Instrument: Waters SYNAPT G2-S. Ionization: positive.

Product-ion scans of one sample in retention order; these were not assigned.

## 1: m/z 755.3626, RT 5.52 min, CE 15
75.0488; 500 | 103.1336; 522 | 211.1984; 744 | 222.0998; 422 | 231.1728; 444 | 236.0376; 633 | 250.3086; 599 | 278.1811; 577 | 292.1046; 588 | 330.9319; 433 | 347.4074; 621 | 349.2242; 400 | 408.7520; 932 | 485.1599; 766 | 531.7327; 433 | 622.6016; 389 | 636.2899; 400 | 651.6492; 996 | 651.6624; 389 | 666.3235; 488 | 681.3347; 599 | 695.6849; 611 | 704.8879; 910 | 710.6786; 932 | 718.8521; 733 | 733.6797; 466 | 741.6046; 999 | 750.8746; 721

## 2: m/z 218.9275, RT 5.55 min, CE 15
53.9395; 263 | 55.9351; 350 | 92.0500; 263 | 104.9635; 280 | 128.0644; 999 | 130.0796; 315 | 132.9068; 263 | 140.9613; 561 | 151.9230; 631 | 154.1998; 736 | 172.9398; 577 | 177.9010; 315 | 204.0814; 333 | 204.8349; 263 | 205.0849; 526

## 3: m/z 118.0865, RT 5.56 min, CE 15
82.9133; 999

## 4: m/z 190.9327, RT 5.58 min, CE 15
66.0481; 292 | 102.9525; 213 | 105.0130; 191 | 107.0452; 279 | 107.0503; 120 | 112.9560; 202 | 132.9030; 606 | 149.9458; 168 | 150.9146; 999 | 151.0507; 157 | 156.0414; 191 | 173.1063; 258

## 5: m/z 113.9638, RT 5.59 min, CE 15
80.9336; 999

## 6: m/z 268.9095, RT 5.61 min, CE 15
109.9828; 521 | 124.0869; 494 | 132.9035; 456 | 139.8626; 999 | 153.8667; 478 | 157.8902; 869 | 167.9157; 521 | 190.8712; 760 | 192.8992; 717 | 199.9315; 326 | 210.8751; 880 | 210.8804; 745 | 210.9229; 434 | 211.8803; 348 | 212.2076; 326 | 236.8883; 326

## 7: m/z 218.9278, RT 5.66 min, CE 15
53.9265; 759 | 91.0546; 378 | 97.9645; 320 | 108.9329; 340 | 119.0862; 460 | 129.0628; 400 | 131.9144; 397 | 132.9031; 999 | 133.9137; 280 | 136.9312; 440 | 138.9591; 400 | 143.0732; 539 | 150.0948; 315 | 151.9232; 739 | 160.0192; 619 | 174.9309; 679 | 176.9780; 360 | 191.0834; 380 | 207.8798; 899 | 210.9730; 300 | 217.0894; 340

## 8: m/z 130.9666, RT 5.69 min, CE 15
86.9395; 999 | 115.9616; 391

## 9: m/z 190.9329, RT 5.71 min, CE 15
74.0356; 469 | 74.9958; 469 | 77.0371; 489 | 79.9027; 524 | 83.9557; 449 | 91.0542; 387 | 102.0409; 607 | 107.0483; 816 | 108.9767; 482 | 110.1468; 367 | 112.8584; 489 | 118.9199; 408 | 124.9014; 714 | 130.0634; 754 | 132.9220; 428 | 133.9257; 510 | 136.8690; 550 | 144.8821; 877 | 150.9126; 999 | 155.1016; 550 | 163.8146; 571 | 168.0755; 408 | 169.1069; 449 | 179.0504; 714 | 182.0527; 693 | 182.0983; 367 | 182.9118; 530 | 184.2082; 387

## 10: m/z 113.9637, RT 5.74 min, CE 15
109.7203; 999

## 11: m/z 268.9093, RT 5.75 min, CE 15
114.9853; 320 | 127.9558; 859 | 137.8728; 320 | 150.9134; 300 | 156.8906; 458 | 166.9370; 300 | 167.9155; 543 | 167.9211; 467 | 171.8779; 300 | 177.1091; 519 | 179.9984; 719 | 184.9414; 340 | 189.1115; 999 | 206.2551; 619 | 209.8761; 539 | 210.8682; 360 | 210.8815; 340 | 228.8878; 639

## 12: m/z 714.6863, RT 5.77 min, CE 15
92.0666; 352 | 105.0811; 399 | 160.9266; 371 | 175.1206; 571 | 189.1091; 780 | 195.8414; 552 | 201.1602; 352 | 204.9658; 333 | 207.9626; 438 | 212.1024; 533 | 265.8093; 399 | 343.9943; 466 | 353.7288; 580 | 373.4236; 371 | 408.4254; 466 | 418.3840; 333 | 422.9103; 409 | 433.6625; 342 | 462.4711; 371 | 478.8492; 352 | 499.7674; 342 | 553.2297; 361 | 554.8432; 371 | 614.0875; 352 | 658.0845; 399 | 682.7398; 999 | 687.3631; 447 | 700.3940; 371

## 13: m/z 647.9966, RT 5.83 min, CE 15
70.0660; 355 | 117.0598; 311 | 185.0889; 333 | 202.0831; 999 | 230.0914; 488 | 299.1111; 533 | 358.8928; 422 | 388.7828; 333 | 423.1285; 311 | 435.7080; 444 | 439.6991; 955 | 469.0112; 400 | 471.6607; 333 | 473.2394; 333 | 499.1550; 733 | 541.7019; 333 | 550.1939; 311 | 556.1771; 355 | 581.3464; 688 | 585.2742; 466 | 622.2468; 821 | 626.2276; 710

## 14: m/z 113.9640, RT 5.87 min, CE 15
108.1035; 999

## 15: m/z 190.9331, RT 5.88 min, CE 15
84.9392; 419 | 104.9579; 255 | 107.0460; 344 | 117.0682; 197 | 132.9018; 345 | 135.0460; 999 | 151.9147; 616

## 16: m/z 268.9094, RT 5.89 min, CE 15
133.9795; 749 | 147.9975; 708 | 148.9033; 396 | 152.0665; 345 | 155.8599; 999 | 162.1071; 791 | 181.0572; 372 | 188.8802; 500 | 192.9106; 416 | 199.9299; 562 | 200.1014; 666 | 203.0523; 958 | 228.8875; 312 | 257.1322; 604

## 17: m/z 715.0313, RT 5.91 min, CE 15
57.9032; 188 | 82.0899; 239 | 207.9838; 225 | 231.1235; 211 | 236.2010; 192 | 253.2096; 202 | 254.1276; 216 | 315.9272; 338 | 332.6631; 244 | 342.8536; 202 | 421.7069; 220 | 436.1589; 347 | 447.5296; 206 | 465.2957; 319 | 510.3702; 225 | 515.2329; 192 | 566.9045; 220 | 621.5819; 197 | 624.8171; 554 | 626.8419; 638 | 648.9828; 277 | 667.6072; 352 | 669.3306; 361 | 681.8409; 211 | 687.8618; 197 | 712.5219; 403 | 713.0161; 216 | 715.0300; 999

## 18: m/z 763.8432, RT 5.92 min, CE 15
172.8614; 458 | 184.0723; 624 | 253.1342; 437 | 342.0973; 603 | 351.9907; 687 | 359.3163; 645 | 416.2086; 770 | 431.1962; 687 | 434.9911; 645 | 462.3993; 479 | 466.2679; 978 | 479.8502; 500 | 510.8162; 791 | 511.6790; 687 | 565.1077; 895 | 584.7596; 520 | 585.7907; 687 | 600.9507; 999 | 611.2344; 770 | 633.1514; 666 | 635.1519; 687 | 638.0978; 458 | 672.2061; 541 | 705.0084; 728 | 721.6394; 520 | 746.8475; 812 | 754.0273; 958 | 757.4387; 458

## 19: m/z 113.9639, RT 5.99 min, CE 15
75.5656; 999 | 104.3832; 818 | 109.1535; 636

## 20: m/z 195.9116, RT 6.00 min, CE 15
85.0411; 833 | 90.9475; 624 | 115.9651; 583 | 117.9349; 791 | 127.0551; 822 | 138.9488; 999 | 156.9642; 958

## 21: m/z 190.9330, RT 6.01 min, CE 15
104.0531; 189 | 107.0461; 999 | 107.0843; 264 | 107.9615; 189 | 113.9597; 402

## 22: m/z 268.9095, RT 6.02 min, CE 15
96.9208; 366 | 105.0735; 366 | 120.8353; 487 | 130.8985; 439 | 130.9085; 487 | 132.9027; 999 | 139.8648; 707 | 150.1214; 366 | 157.8912; 487 | 159.8844; 390 | 167.8672; 634 | 174.9853; 560 | 177.0287; 366 | 189.1187; 536 | 189.9690; 463 | 192.8707; 512 | 192.9036; 779 | 195.1226; 536 | 197.0996; 414 | 198.9268; 341 | 212.8851; 412 | 214.1560; 634 | 221.8044; 366 | 221.8488; 460 | 226.9261; 560 | 228.8868; 366 | 254.9828; 366

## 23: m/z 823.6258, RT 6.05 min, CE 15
86.0958; 386 | 136.0733; 351 | 200.1401; 294 | 217.1302; 294 | 226.1534; 277 | 246.0577; 369 | 320.7289; 361 | 330.1790; 277 | 390.0551; 386 | 490.3757; 378 | 501.3076; 285 | 557.2530; 411 | 566.0392; 294 | 603.9522; 999 | 634.4016; 327 | 635.2839; 294 | 660.9765; 361 | 687.8445; 369 | 699.6040; 932 | 706.5218; 277 | 707.2998; 327 | 731.3258; 344 | 740.7869; 369 | 752.6461; 453 | 762.6866; 386 | 775.3290; 353 | 779.5291; 336 | 820.8973; 688

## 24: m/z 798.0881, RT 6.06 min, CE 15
110.0706; 642 | 140.0805; 612 | 166.1473; 457 | 171.0751; 557 | 181.1056; 599 | 184.0731; 714 | 221.1284; 614 | 226.0885; 457 | 395.3776; 671 | 420.7323; 528 | 428.2252; 585 | 454.2275; 542 | 503.3060; 471 | 589.2921; 614 | 595.3132; 528 | 598.2872; 528 | 631.7853; 785 | 636.6451; 999 | 679.8378; 585 | 692.8406; 599 | 715.6306; 514 | 722.5983; 585 | 723.3182; 628 | 723.6704; 500 | 725.5307; 585 | 761.5681; 999 | 768.8069; 542 | 781.4182; 628

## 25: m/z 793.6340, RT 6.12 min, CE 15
110.0722; 443 | 138.0975; 416 | 556.2549; 583 | 644.3499; 421 | 693.0471; 513 | 723.1271; 416 | 739.0029; 567 | 742.3694; 491 | 759.2823; 837 | 759.6263; 707 | 764.5169; 453 | 771.4257; 999 | 777.4266; 928 | 781.2438; 432 | 783.6063; 664 | 785.4127; 691 | 787.5649; 443 | 788.0746; 691 | 788.1743; 497 | 789.6704; 761 | 789.9528; 448 | 790.2742; 707 | 790.5260; 664 | 791.5158; 896 | 791.8427; 632 | 791.9585; 898 | 791.9715; 821 | 792.0707; 707

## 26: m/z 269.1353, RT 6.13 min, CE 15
135.9205; 345 | 138.9876; 159 | 139.0728; 154 | 140.9134; 140 | 144.9979; 404 | 150.9137; 140 | 156.8690; 118 | 158.8927; 235 | 160.8880; 145 | 164.8852; 154 | 166.9336; 118 | 167.9156; 140 | 180.9199; 184 | 182.8706; 110 | 183.7999; 154 | 183.8352; 191 | 185.9274; 146 | 189.8457; 235 | 192.8670; 110 | 196.1242; 228 | 198.9324; 272 | 206.8309; 110 | 210.8853; 419 | 212.8662; 132 | 219.8388; 169 | 240.9377; 242 | 256.7491; 147 | 269.1342; 999

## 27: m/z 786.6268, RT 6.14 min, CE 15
110.0723; 78 | 124.9985; 98 | 132.0779; 54 | 151.0677; 62 | 184.0730; 999 | 185.0746; 70 | 239.1137; 57 | 288.8313; 67 | 308.9878; 54 | 314.1596; 80 | 322.1790; 58 | 362.4378; 85 | 404.0989; 54 | 431.2683; 67 | 441.2128; 74 | 499.2795; 55 | 524.3681; 54 | 533.8226; 61 | 595.7269; 73 | 609.8307; 111 | 633.9788; 104 | 634.6732; 53 | 682.7149; 90 | 690.8940; 61 | 760.2853; 215 | 764.7469; 111 | 784.6381; 280 | 786.6342; 315

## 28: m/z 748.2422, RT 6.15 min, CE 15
82.8660; 330 | 86.0960; 408 | 131.0804; 366 | 141.0626; 401 | 171.0767; 437 | 221.1288; 696 | 232.1216; 401 | 237.1201; 312 | 280.9711; 375 | 354.1485; 366 | 414.2479; 455 | 416.2037; 410 | 500.2080; 446 | 511.2515; 321 | 530.2653; 312 | 548.4255; 384 | 614.3030; 562 | 615.3320; 348 | 624.3263; 464 | 646.3441; 330 | 687.8524; 497 | 687.8619; 369 | 688.3326; 330 | 696.0143; 740 | 706.3560; 339 | 726.7226; 633 | 727.0681; 999 | 729.3615; 375

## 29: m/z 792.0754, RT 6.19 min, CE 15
129.1040; 213 | 250.2053; 242 | 364.1867; 208 | 366.1682; 204 | 459.1306; 296 | 526.2709; 200 | 565.7519; 221 | 663.8370; 283 | 669.8411; 250 | 680.3475; 221 | 693.3875; 371 | 706.7000; 400 | 731.1844; 279 | 740.3879; 246 | 750.5330; 488 | 756.3643; 555 | 757.0203; 655 | 773.3715; 200 | 773.9377; 279 | 779.3271; 350 | 780.0533; 571 | 784.3464; 208 | 788.2787; 358 | 788.4136; 371 | 789.3661; 471 | 790.1913; 296 | 790.3915; 401 | 790.4009; 999

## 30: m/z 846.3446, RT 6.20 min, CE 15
84.0448; 852 | 84.0810; 342 | 86.0960; 441 | 120.0808; 999 | 129.1030; 416 | 136.0770; 738 | 237.1253; 352 | 691.9768; 456 | 717.7438; 352 | 723.7829; 334 | 747.3817; 358 | 751.6352; 756 | 776.5414; 499 | 801.1368; 379 | 809.9810; 363 | 816.6140; 390 | 824.5021; 620 | 826.8623; 433 | 830.7416; 352 | 838.1420; 344 | 838.6701; 321 | 841.6665; 327 | 841.8016; 708 | 843.0070; 346 | 843.0305; 636 | 843.8426; 379 | 844.5427; 601 | 844.6888; 694

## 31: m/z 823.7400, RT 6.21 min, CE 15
84.0819; 294 | 110.0704; 375 | 120.0828; 353 | 124.1092; 404 | 129.1027; 476 | 130.1069; 294 | 136.0773; 298 | 213.0859; 320 | 220.0915; 503 | 317.1658; 307 | 489.3911; 340 | 495.6668; 398 | 501.3130; 307 | 583.3092; 529 | 614.8020; 294 | 679.8782; 327 | 685.5944; 313 | 694.3576; 281 | 704.3014; 940 | 738.9079; 346 | 774.1166; 450 | 784.3371; 522 | 786.5676; 457 | 786.8860; 385 | 799.3996; 999 | 803.1545; 673 | 807.1980; 561 | 810.9116; 829

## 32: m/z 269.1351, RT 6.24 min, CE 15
50.0452; 390 | 57.9659; 282 | 69.0522; 292 | 69.0612; 413 | 69.9909; 285 | 69.9975; 357 | 70.0411; 360 | 70.8892; 304 | 70.9607; 462 | 71.0821; 379 | 71.1056; 354 | 76.9415; 332 | 81.0015; 298 | 88.1071; 329 | 93.1053; 350 | 102.9104; 332 | 112.0184; 341 | 117.0173; 310 | 117.9866; 307 | 119.0819; 338 | 121.1630; 323 | 124.9615; 316 | 131.8374; 403 | 156.1044; 372 | 159.9556; 304 | 162.8528; 282 | 184.1703; 428 | 269.1348; 999

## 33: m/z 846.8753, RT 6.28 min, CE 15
84.0817; 367 | 86.0965; 364 | 110.0712; 431 | 120.0803; 999 | 129.1019; 428 | 136.0763; 799 | 159.0919; 352 | 694.9811; 369 | 764.7271; 392 | 769.0085; 378 | 777.6176; 416 | 781.2125; 644 | 785.3099; 417 | 796.0205; 364 | 797.1179; 320 | 816.9254; 430 | 818.4011; 323 | 823.7183; 343 | 826.1849; 504 | 826.8802; 330 | 830.8798; 447 | 831.0671; 446 | 831.4519; 365 | 833.4028; 710 | 839.7222; 987 | 840.6805; 305 | 841.4713; 712 | 845.2204; 565

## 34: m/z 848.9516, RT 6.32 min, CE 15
62.0248; 560 | 62.9875; 568 | 67.9735; 556 | 69.0802; 401 | 69.9599; 328 | 70.9014; 342 | 72.0822; 355 | 84.0450; 401 | 84.0817; 494 | 110.0712; 608 | 118.9225; 496 | 120.0804; 999 | 129.1028; 914 | 250.8999; 515 | 743.3504; 404 | 764.2638; 336 | 768.6849; 422 | 793.8447; 549 | 800.8832; 437 | 808.3022; 534 | 812.1421; 340 | 812.8896; 490 | 814.0608; 494 | 821.0482; 475 | 828.1384; 500 | 828.5927; 374 | 842.9440; 513 | 845.5072; 384

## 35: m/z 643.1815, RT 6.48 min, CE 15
141.0536; 16 | 167.1766; 57 | 198.1475; 70 | 217.8246; 16 | 289.6806; 18 | 300.7834; 25 | 308.3668; 16 | 311.1442; 15 | 331.1711; 31 | 348.8423; 115 | 385.1749; 15 | 387.1939; 21 | 387.2576; 17 | 400.4395; 17 | 405.6851; 16 | 423.1706; 42 | 425.1678; 29 | 425.1770; 17 | 425.7964; 15 | 537.3113; 18 | 541.2405; 21 | 569.2302; 21 | 585.7939; 17 | 605.2002; 17 | 607.2122; 102 | 609.2159; 21 | 613.2648; 29 | 643.1791; 999

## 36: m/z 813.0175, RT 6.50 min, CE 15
86.0963; 77 | 88.0398; 28 | 93.0451; 26 | 125.0008; 74 | 136.0755; 36 | 184.0735; 999 | 185.0800; 44 | 212.8665; 259 | 245.1468; 42 | 486.2537; 34 | 493.5870; 43 | 623.3326; 33 | 631.4620; 35 | 699.7903; 68 | 703.3669; 32 | 706.2549; 30 | 717.3324; 30 | 747.9296; 66 | 752.5331; 38 | 767.3173; 80 | 774.5687; 72 | 778.1931; 80 | 781.1204; 36 | 787.7313; 53 | 791.7076; 42 | 798.0780; 31 | 806.0439; 36 | 809.4163; 27

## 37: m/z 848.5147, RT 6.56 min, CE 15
84.0482; 225 | 86.0949; 219 | 96.0451; 206 | 120.0835; 350 | 276.0009; 305 | 302.1597; 248 | 410.7079; 215 | 477.5536; 326 | 488.7968; 256 | 516.2595; 244 | 587.8309; 347 | 656.5345; 310 | 665.3156; 248 | 681.9916; 194 | 710.8679; 235 | 779.6894; 281 | 782.5648; 219 | 790.5406; 202 | 792.0629; 227 | 799.6007; 503 | 811.5734; 252 | 821.9276; 252 | 824.4608; 999 | 832.0091; 206 | 834.5775; 260 | 838.5576; 289 | 838.6975; 219 | 842.9857; 392

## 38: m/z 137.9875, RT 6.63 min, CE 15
96.9607; 368 | 98.9648; 442 | 121.0286; 999 | 126.6945; 368

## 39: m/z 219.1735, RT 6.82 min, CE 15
107.0747; 595 | 116.0605; 999 | 119.0390; 571 | 119.0855; 476 | 120.9541; 571 | 123.9981; 642 | 128.0595; 547 | 130.8998; 619 | 132.9217; 380 | 136.0230; 928 | 139.0058; 380 | 144.0941; 428 | 157.0673; 428 | 165.0669; 666 | 173.0937; 333 | 185.0850; 595 | 190.0701; 333 | 207.8819; 809

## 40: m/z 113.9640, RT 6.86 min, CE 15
58.9620; 417 | 61.9543; 576 | 64.8991; 91 | 67.9660; 241 | 71.0279; 646 | 71.0657; 405 | 71.8972; 370 | 76.0891; 188 | 77.0858; 946 | 78.9479; 118 | 79.9004; 511 | 79.9614; 999 | 81.0911; 705 | 84.1133; 746 | 85.9055; 116 | 98.8996; 229 | 105.0946; 194 | 106.1049; 112 | 106.9772; 82 | 108.9331; 88 | 110.0586; 323

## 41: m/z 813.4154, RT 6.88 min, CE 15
86.0978; 76 | 120.0792; 34 | 120.0832; 14 | 125.0009; 17 | 184.0732; 999 | 185.0774; 55 | 185.1284; 18 | 186.0770; 42 | 253.1103; 13 | 319.7321; 34 | 397.7196; 13 | 476.2811; 14 | 482.1937; 15 | 548.2952; 14 | 625.1470; 14 | 674.3340; 20 | 680.4843; 17 | 681.3094; 17 | 719.3646; 15 | 754.0577; 26 | 758.5798; 15 | 771.0452; 14 | 775.5837; 56 | 796.6829; 14 | 797.8071; 14 | 799.5078; 19 | 802.6342; 14 | 803.9323; 25

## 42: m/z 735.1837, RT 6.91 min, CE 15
184.0729; 495 | 184.0779; 322 | 186.2207; 52 | 193.1204; 44 | 239.1295; 39 | 357.1762; 49 | 423.1702; 57 | 430.1106; 47 | 440.3719; 56 | 477.1496; 40 | 515.1799; 37 | 515.7830; 45 | 517.1744; 93 | 519.1837; 48 | 546.0673; 62 | 549.1223; 44 | 606.6240; 41 | 625.2470; 44 | 627.2720; 39 | 664.9902; 43 | 673.8102; 54 | 687.4839; 102 | 688.8599; 45 | 697.2193; 59 | 699.2125; 168 | 700.2156; 45 | 701.4032; 37 | 735.1882; 999

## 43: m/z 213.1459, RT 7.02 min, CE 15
95.0482; 64 | 95.0854; 204 | 95.9731; 999 | 96.9614; 76 | 101.9397; 72 | 115.0527; 86 | 122.9478; 98 | 131.9283; 53 | 135.0769; 64 | 146.9439; 106 | 163.9644; 61 | 173.0807; 79 | 207.0479; 87

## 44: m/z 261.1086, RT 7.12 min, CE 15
67.0532; 245 | 84.0540; 839 | 93.9702; 313 | 105.0338; 579 | 115.0546; 526 | 116.9086; 315 | 119.0873; 473 | 120.9978; 280 | 121.0683; 298 | 122.0529; 719 | 130.0740; 263 | 132.9050; 333 | 133.0340; 403 | 134.9494; 333 | 147.0801; 456 | 149.9263; 596 | 151.9238; 315 | 152.9135; 350 | 166.0840; 999 | 167.9915; 631 | 175.1448; 421 | 199.1488; 263 | 205.1739; 456 | 206.1177; 280 | 207.9369; 473 | 209.8712; 315 | 212.1425; 421 | 246.0921; 263

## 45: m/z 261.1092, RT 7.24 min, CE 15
91.0527; 516 | 109.1023; 500 | 119.0849; 519 | 128.9823; 788 | 129.0704; 365 | 143.0477; 288 | 145.1008; 403 | 147.0822; 442 | 154.8930; 692 | 154.8989; 307 | 156.8977; 269 | 159.1172; 577 | 160.1183; 346 | 161.0693; 288 | 166.0391; 307 | 178.9479; 269 | 180.0913; 692 | 184.0805; 403 | 191.0889; 749 | 199.0664; 461 | 205.0926; 327 | 238.8423; 519 | 246.1205; 999

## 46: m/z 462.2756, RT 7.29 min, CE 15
58.0871; 20 | 116.0770; 48 | 126.0246; 46 | 127.0273; 27 | 129.0660; 20 | 130.0738; 20 | 145.1033; 33 | 149.1329; 26 | 157.1021; 22 | 159.1172; 36 | 172.1190; 19 | 184.0785; 19 | 202.9966; 19 | 208.0660; 19 | 281.0860; 22 | 289.2159; 21 | 323.8189; 22 | 327.8072; 32 | 331.1882; 23 | 337.2513; 22 | 344.7566; 44 | 354.0321; 30 | 360.7760; 21 | 387.1642; 41 | 389.2293; 25 | 426.3357; 30 | 454.7711; 24 | 462.2764; 999

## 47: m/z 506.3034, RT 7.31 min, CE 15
119.0835; 11 | 125.0019; 14 | 163.0167; 13 | 166.0632; 10 | 168.9397; 18 | 204.9783; 226 | 266.8132; 11 | 282.8439; 15 | 296.0464; 20 | 308.8757; 10 | 316.0000; 38 | 317.3731; 22 | 345.2031; 14 | 346.2082; 27 | 361.7961; 15 | 398.1690; 14 | 402.7483; 15 | 403.1662; 16 | 428.1814; 12 | 443.1661; 20 | 445.1282; 14 | 445.2667; 12 | 448.2834; 30 | 471.4623; 16 | 472.6634; 12 | 476.0948; 24 | 491.3806; 20 | 506.3028; 999

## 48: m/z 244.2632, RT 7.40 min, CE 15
105.0003; 357 | 112.9166; 428 | 147.0660; 737 | 150.9178; 856 | 156.0461; 595 | 157.0999; 999 | 167.9950; 428 | 202.0757; 547

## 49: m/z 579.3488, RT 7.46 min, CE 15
120.0837; 18 | 222.8988; 15 | 222.9327; 16 | 238.1177; 13 | 244.8932; 10 | 285.1739; 11 | 308.8581; 14 | 325.3821; 12 | 352.7953; 11 | 394.0974; 9 | 416.9655; 13 | 434.4147; 17 | 448.7647; 12 | 449.8221; 16 | 459.2132; 12 | 460.7741; 15 | 475.2422; 10 | 497.9510; 12 | 504.0000; 17 | 523.9316; 24 | 524.6330; 10 | 538.8425; 11 | 556.5853; 18 | 557.6828; 14 | 557.7102; 9 | 559.3469; 15 | 568.3786; 22 | 579.3509; 999

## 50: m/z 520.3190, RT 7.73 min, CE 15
104.1075; 124 | 141.0667; 109 | 164.9272; 85 | 184.0725; 97 | 189.0588; 132 | 200.1366; 163 | 207.1202; 105 | 238.1898; 155 | 272.8206; 128 | 279.8720; 89 | 283.1139; 78 | 286.3140; 171 | 328.9583; 116 | 339.3066; 89 | 344.1967; 147 | 360.3990; 89 | 373.9703; 109 | 395.2434; 85 | 396.1866; 89 | 443.2973; 78 | 456.7339; 78 | 459.1418; 85 | 500.2764; 116 | 500.8147; 163 | 501.2437; 151 | 504.3176; 132 | 520.3139; 999 | 520.3252; 863

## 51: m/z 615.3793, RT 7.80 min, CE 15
59.0551; 11 | 81.0697; 13 | 89.0616; 11 | 90.9762; 10 | 223.0811; 22 | 285.2859; 10 | 386.6870; 11 | 425.2422; 30 | 451.0204; 15 | 466.0016; 12 | 472.4904; 12 | 485.1365; 12 | 491.2134; 19 | 495.1275; 14 | 497.1401; 14 | 498.1425; 11 | 498.1580; 24 | 513.8076; 11 | 517.3853; 15 | 519.2878; 21 | 531.7615; 10 | 555.7660; 10 | 557.1678; 47 | 557.2022; 10 | 558.1517; 15 | 558.1720; 22 | 601.6584; 13 | 615.3803; 999
